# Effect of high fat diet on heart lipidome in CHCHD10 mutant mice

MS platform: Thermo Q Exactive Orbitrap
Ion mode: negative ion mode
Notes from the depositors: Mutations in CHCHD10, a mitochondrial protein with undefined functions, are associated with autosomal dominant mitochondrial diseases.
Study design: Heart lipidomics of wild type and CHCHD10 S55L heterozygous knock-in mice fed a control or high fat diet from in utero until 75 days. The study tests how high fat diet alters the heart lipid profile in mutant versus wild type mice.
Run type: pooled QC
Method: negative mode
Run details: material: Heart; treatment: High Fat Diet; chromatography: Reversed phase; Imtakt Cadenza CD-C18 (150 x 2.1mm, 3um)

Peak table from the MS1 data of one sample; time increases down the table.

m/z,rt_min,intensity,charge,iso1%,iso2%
1243.9094,23.10,9.5e4,-,-,-
722.6669,23.11,2.8e5,1,60,-
832.6067,23.11,2.5e5,-,-,-
1452.1850,23.11,2.2e5,-,-,-
795.6261,23.11,1.6e5,1,31,-
802.5606,23.11,1.0e5,-,-,-
831.6605,23.11,9.0e4,-,-,-
878.5921,23.11,8.3e4,-,-,-
744.5518,23.11,8.3e4,-,-,-
885.5499,23.12,4.5e5,1,63,20
850.5600,23.12,1.2e5,-,-,-
1166.9928,23.12,1.0e5,-,-,-
859.6935,23.12,1.0e5,-,-,-
762.5074,23.12,8.6e4,-,-,-
827.5649,23.12,8.4e4,-,-,-
664.5888,23.12,8.2e4,-,-,-
1566.9646,23.13,1.6e5,-,-,-
1242.9047,23.13,1.3e5,-,-,-
844.8575,23.13,1.0e5,-,-,-
680.6545,23.14,1.5e5,1,59,-
1450.1670,23.14,9.9e4,-,-,-
691.0018,23.14,9.1e5,-,-,-
1459.9994,23.14,7.2e5,1,95,66
694.9949,23.14,6.9e5,-,-,-
1409.9851,23.14,6.7e5,1,80,29
1439.9972,23.14,4.3e5,1,90,-
1492.0276,23.14,3.0e5,1,72,37
1100.8261,23.14,2.7e5,1,66,33
1375.9633,23.14,2.3e5,1,72,35
1530.0381,23.14,2.2e5,1,84,-
1413.9831,23.14,1.7e5,1,73,-
1452.1424,23.14,1.7e5,-,-,-
223.0281,23.14,9.2e4,-,-,-
1510.0217,23.14,8.8e4,1,90,-
843.8543,23.16,1.6e5,-,-,-
1168.9573,23.16,8.7e4,-,-,-
221.1548,23.20,1.3e5,-,-,-
473.2825,23.24,1.2e5,1,27,-
1436.0016,23.25,9.0e5,1,78,-
1486.0121,23.25,6.2e5,1,91,54
1076.8266,23.25,3.0e5,1,63,-
1512.0316,23.25,1.5e5,1,69,-
724.6826,23.25,1.3e5,-,-,-
768.7090,23.25,1.2e5,1,65,-
790.5395,23.26,5.3e5,-,-,-
742.5396,23.26,4.1e5,-,-,-
1226.9097,23.26,3.4e5,1,92,40
792.5536,23.26,2.5e5,1,38,-
855.5952,23.26,1.9e5,1,54,-
804.5762,23.26,1.2e5,1,53,-
581.5264,23.26,1.1e5,-,-,-
775.5493,23.26,9.9e4,-,-,-
768.5479,23.26,9.6e4,-,-,-
1484.0329,23.28,1.7e5,-,-,-
1415.9960,23.30,1.4e5,-,-,-
1463.0187,23.31,2.5e5,-,-,-
1469.0300,23.31,2.2e5,1,48,-
1489.0339,23.31,2.1e5,-,-,-
1442.0122,23.32,3.2e5,1,83,-
1052.8272,23.32,3.1e5,1,71,-
1413.0035,23.33,1.2e5,-,-,-
846.7562,23.34,1.0e5,1,75,-
1169.9690,23.34,1.5e5,-,-,-
1490.0426,23.34,1.0e5,-,-,-
1417.0001,23.34,9.4e4,-,-,-
1438.0142,23.35,4.8e5,1,72,-
634.8817,23.35,2.2e5,-,-,-
881.4771,23.35,1.1e5,1,36,-
885.9015,23.41,9.7e4,-,-,-
886.9052,23.41,9.1e4,1,30,-
1408.0156,23.41,9.4e4,-,-,-
1170.9734,23.42,1.2e5,-,-,-
1465.0356,23.43,1.5e5,-,-,-
1483.0415,23.43,9.1e5,-,-,-
1377.9791,23.43,9.7e4,1,78,-
1509.0607,23.44,2.0e5,-,-,-
1419.0156,23.45,1.3e5,-,-,-
1444.0233,23.46,1.3e5,-,-,-
635.8823,23.48,1.0e5,-,-,-
1418.0119,23.49,1.6e5,-,-,-
633.8856,23.50,1.1e5,-,-,-
1445.0297,23.50,8.8e4,-,-,-
1104.8584,23.51,1.1e5,-,-,-
1054.8426,23.52,1.5e5,1,70,26
1171.9838,23.53,1.3e5,-,-,-
1172.9884,23.55,9.6e4,-,-,-
796.7407,23.55,8.6e4,1,55,-
265.1480,23.60,1.4e5,-,-,-
1080.8580,23.60,9.8e4,-,-,-
1433.0299,23.61,4.8e5,1,42,13
1484.0553,23.61,4.2e5,-,-,-
632.8865,23.61,9.7e4,-,-,-
874.7879,23.62,1.9e5,1,61,-
848.7722,23.62,1.7e5,1,58,-
1485.0637,23.63,3.2e5,1,42,-
1510.0693,23.63,1.1e5,-,-,-
927.9491,23.63,9.6e4,1,58,-
900.8036,23.63,8.3e4,1,72,-
231.9318,23.67,4.9e5,-,-,-
609.5580,23.68,1.9e5,-,-,-
831.6591,23.68,9.4e4,1,47,-
885.5507,23.68,6.8e5,1,53,18
832.6074,23.68,3.3e5,1,46,13
767.5431,23.68,2.8e5,-,-,-
831.5964,23.68,2.0e5,-,-,-
826.5615,23.68,1.6e5,1,60,-
762.5085,23.68,1.5e5,1,38,-
666.6049,23.68,1.4e5,1,51,-
692.6206,23.68,1.4e5,1,51,-
581.5268,23.68,1.2e5,1,47,-
802.5603,23.68,1.1e5,1,55,-
834.5301,23.68,1.1e5,1,48,21
850.5609,23.68,9.7e4,1,64,-
859.6920,23.68,9.5e4,1,42,-
744.5535,23.68,9.2e4,1,50,-
852.5764,23.68,9.2e4,-,-,-
828.5753,23.68,8.7e4,-,-,-
775.5500,23.68,8.6e4,-,-,-
878.5928,23.68,8.6e4,-,-,-
602.8919,23.79,1.1e5,-,-,-
1461.0639,23.80,2.3e5,-,-,-
1462.0723,23.83,9.6e4,-,-,-
339.2000,23.86,6.9e5,1,23,-
1487.0832,23.86,8.7e4,-,-,-
297.1530,23.86,3.1e5,-,-,-
326.1879,23.86,1.9e5,-,-,-
876.8039,23.86,1.9e5,1,67,-
312.1723,23.86,1.9e5,-,-,-
1418.1076,23.86,1.3e5,1,110,54
928.8356,23.86,9.0e4,1,71,-
902.8196,23.88,1.5e5,1,77,-
724.9883,23.89,8.7e4,1,67,-
723.4797,23.90,1.1e5,-,-,-
723.9815,23.94,1.1e5,2,108,-
831.6596,24.03,8.7e4,-,-,-
744.5549,24.07,1.2e5,-,-,-
831.6596,24.07,8.9e4,-,-,-
826.5620,24.07,8.7e4,1,54,-
1486.1656,24.13,2.2e5,1,108,59
956.8667,24.13,8.7e4,1,70,-
931.8546,24.15,8.9e4,-,-,-
904.8353,24.16,1.4e5,1,63,24
930.8513,24.17,1.3e5,-,-,-
738.5054,24.20,9.4e4,-,-,-
723.4795,24.21,1.8e5,2,83,-
293.1762,24.21,5.5e5,-,-,-
706.9399,24.21,9.6e4,-,-,-
832.6079,24.22,3.0e5,-,-,-
744.5548,24.22,1.1e5,1,38,-
802.5606,24.22,9.5e4,1,45,-
793.5596,24.22,9.0e4,-,-,-
737.0429,24.22,8.5e4,-,-,-
878.5932,24.23,9.3e4,-,-,-
887.5608,24.23,9.0e4,-,-,-
451.2923,24.23,8.2e4,-,-,-
885.5512,24.26,5.7e5,1,50,-
826.5619,24.26,3.6e5,1,45,-
850.5613,24.26,3.2e5,1,54,28
746.5141,24.26,1.5e5,1,62,-
762.5089,24.26,1.4e5,1,58,-
764.5247,24.26,9.7e4,1,42,-
788.5220,24.26,9.2e4,-,-,-
833.6119,24.32,1.5e5,1,31,-
958.8824,24.42,1.0e5,-,-,-
932.8669,24.43,1.1e5,-,-,-
735.0447,24.44,2.1e5,-,-,-
706.9401,24.50,9.9e4,-,-,-
766.5404,24.53,9.1e5,1,53,15
790.5404,24.53,6.5e5,1,51,-
830.5934,24.53,5.8e5,1,52,-
742.5406,24.53,5.5e5,1,45,24
832.6079,24.53,3.8e5,1,45,13
792.5551,24.53,3.3e5,1,48,-
854.5931,24.53,2.9e5,1,47,-
774.5455,24.53,2.8e5,1,48,-
750.5456,24.53,1.9e5,1,45,18
723.4795,24.53,1.2e5,2,97,-
776.5603,24.53,1.2e5,1,45,-
804.5773,24.53,1.1e5,-,-,-
748.5278,24.53,1.0e5,1,39,-
778.5772,24.53,8.5e4,-,-,-
254.0650,24.53,1.5e5,1,12,-
271.0551,24.57,2.7e5,1,10,-
734.0486,24.57,1.1e5,-,-,-
885.5513,24.59,8.9e5,1,58,18
827.5652,24.59,1.7e5,-,-,-
762.5090,24.59,1.5e5,1,43,-
851.5648,24.59,8.4e4,-,-,-
1465.9702,24.61,4.6e5,-,-,-
733.0499,24.62,9.0e4,-,-,-
736.0455,24.63,1.1e5,-,-,-
886.5549,24.63,4.3e5,-,-,-
826.5621,24.63,3.0e5,-,-,-
835.5344,24.63,8.9e4,-,-,-
852.5759,24.63,8.6e4,-,-,-
377.2732,24.90,9.8e4,-,-,-
1466.9732,24.93,1.6e5,-,-,-
885.5515,25.01,5.2e5,1,54,22
826.5622,25.01,2.2e5,1,51,-
802.5615,25.01,1.7e5,1,50,-
